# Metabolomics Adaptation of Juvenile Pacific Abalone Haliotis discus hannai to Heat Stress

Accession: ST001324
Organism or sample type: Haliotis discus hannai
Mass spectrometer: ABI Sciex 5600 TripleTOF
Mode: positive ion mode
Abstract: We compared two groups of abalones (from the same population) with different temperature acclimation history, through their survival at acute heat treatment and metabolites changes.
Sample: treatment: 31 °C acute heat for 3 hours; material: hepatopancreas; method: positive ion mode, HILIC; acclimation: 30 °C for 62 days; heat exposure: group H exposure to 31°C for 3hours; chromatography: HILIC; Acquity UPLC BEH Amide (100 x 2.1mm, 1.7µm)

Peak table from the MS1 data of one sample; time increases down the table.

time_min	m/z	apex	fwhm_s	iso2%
6.28	274.058	2.5e3	5	-
6.28	530.353	1.7e3	3	-
6.30	110.070	1.5e4	14	-
6.30	405.141	1.5e4	6	-
6.30	538.172	1.4e4	4	-
6.30	381.212	8.9e3	5	-
6.30	569.264	8.0e3	6	-
6.30	292.041	6.8e3	3	-
6.30	584.204	5.7e3	8	-
6.30	386.154	5.5e3	4	-
6.30	965.292	3.4e3	4	-
6.30	450.124	3.2e3	4	-
6.30	558.773	3.1e3	4	-
6.30	370.082	2.6e3	5	-
6.30	364.117	2.6e3	5	-
6.30	451.149	2.4e3	5	-
6.30	300.099	2.1e3	4	-
6.30	554.147	1.8e3	4	-
6.30	488.196	1.7e3	5	-
6.30	621.292	1.7e3	4	-
6.30	984.069	1.7e3	3	-
6.31	404.117	1.6e4	3	-
6.31	479.226	1.4e4	5	10
6.31	288.100	1.3e4	4	-
6.31	306.055	5.4e3	3	-
6.31	333.060	5.4e3	3	-
6.31	150.064	5.3e3	3	-
6.31	317.081	5.0e3	3	-
6.31	378.132	4.9e3	5	-
6.31	144.064	3.0e3	5	-
6.31	375.185	2.9e3	5	-
6.31	477.166	2.7e3	5	-
6.31	491.241	2.7e3	7	-
6.31	692.297	2.6e3	4	-
6.31	449.229	2.5e3	8	-
6.31	313.025	2.4e3	4	-
6.31	512.244	2.4e3	5	-
6.31	480.118	2.3e3	6	-
6.31	1116.537	2.0e3	3	-
6.31	990.517	1.9e3	5	-
6.31	363.078	1.8e3	3	-
6.32	786.162	2.1e4	4	-
6.32	462.108	9.1e3	7	-
6.32	444.098	8.9e3	17	15
6.32	723.333	7.1e3	3	-
6.32	734.324	5.2e3	4	-
6.32	860.441	4.1e3	4	-
6.32	348.120	3.9e3	3	-
6.32	192.023	3.1e3	5	-
6.32	491.237	2.6e3	8	-
6.32	230.086	2.0e3	3	-
6.32	339.065	1.8e3	3	-
6.33	649.808	2.1e4	4	-
6.33	290.133	1.8e4	3	-
6.33	671.789	1.6e4	5	-
6.33	660.796	1.2e4	5	-
6.33	658.320	1.2e4	5	-
6.33	679.777	6.3e3	5	-
6.33	261.143	4.7e3	8	-
6.33	332.145	3.8e3	3	-
6.33	428.165	3.7e3	4	-
6.33	666.835	3.6e3	4	-
6.33	394.122	3.6e3	5	-
6.33	158.081	3.1e3	3	-
6.33	496.736	3.0e3	4	-
6.33	161.091	2.6e3	5	-
6.33	445.242	2.3e3	5	-
6.33	639.305	2.1e3	3	-
6.33	845.361	2.0e3	7	-
6.33	615.295	1.9e3	5	-
6.33	579.246	1.8e3	3	-
6.33	361.056	1.7e3	4	-
6.35	157.059	1.6e4	5	-
6.35	1081.465	9.6e3	4	-
6.35	356.086	8.5e3	5	-
6.35	530.243	5.7e3	4	-
6.35	314.116	3.6e3	9	-
6.35	1097.430	3.5e3	4	-
6.35	452.247	2.6e3	19	-
6.35	432.198	2.2e3	4	-
6.35	669.310	2.0e3	5	-
6.35	831.357	1.8e3	3	-
6.36	375.197	5.1e3	3	-
6.36	629.272	4.1e3	4	-
6.36	1120.421	2.7e3	4	-
6.36	614.272	2.2e3	3	-
6.36	333.211	2.0e3	5	-
6.37	134.080	1.3e4	2	-
6.37	116.070	1.0e4	3	-
6.37	218.123	6.9e3	5	-
6.37	98.059	6.0e3	3	-
6.37	367.195	3.5e3	6	-
6.37	712.258	3.4e3	4	-
6.37	479.054	3.1e3	4	-
6.38	243.025	1.8e4	3	-
6.38	420.146	8.8e3	4	-
6.38	398.164	5.2e3	3	-
6.38	716.388	2.4e3	3	-
6.38	332.179	1.7e3	3	-
6.40	523.237	1.7e4	4	-
6.40	534.227	5.6e3	5	-
6.40	531.750	5.4e3	5	-
6.40	545.217	4.7e3	5	-
6.40	233.112	4.6e3	3	-
6.40	593.191	3.2e3	4	-
6.40	1045.465	2.8e3	4	-
6.40	299.169	2.0e3	3	-
6.40	1062.490	1.9e3	3	-
6.40	458.171	1.7e3	3	-
6.41	88.039	4.1e3	4	-
6.42	805.330	6.4e3	3	-
6.42	783.350	5.1e3	4	-
6.42	589.231	4.0e3	4	-
6.42	1074.438	2.8e3	8	-
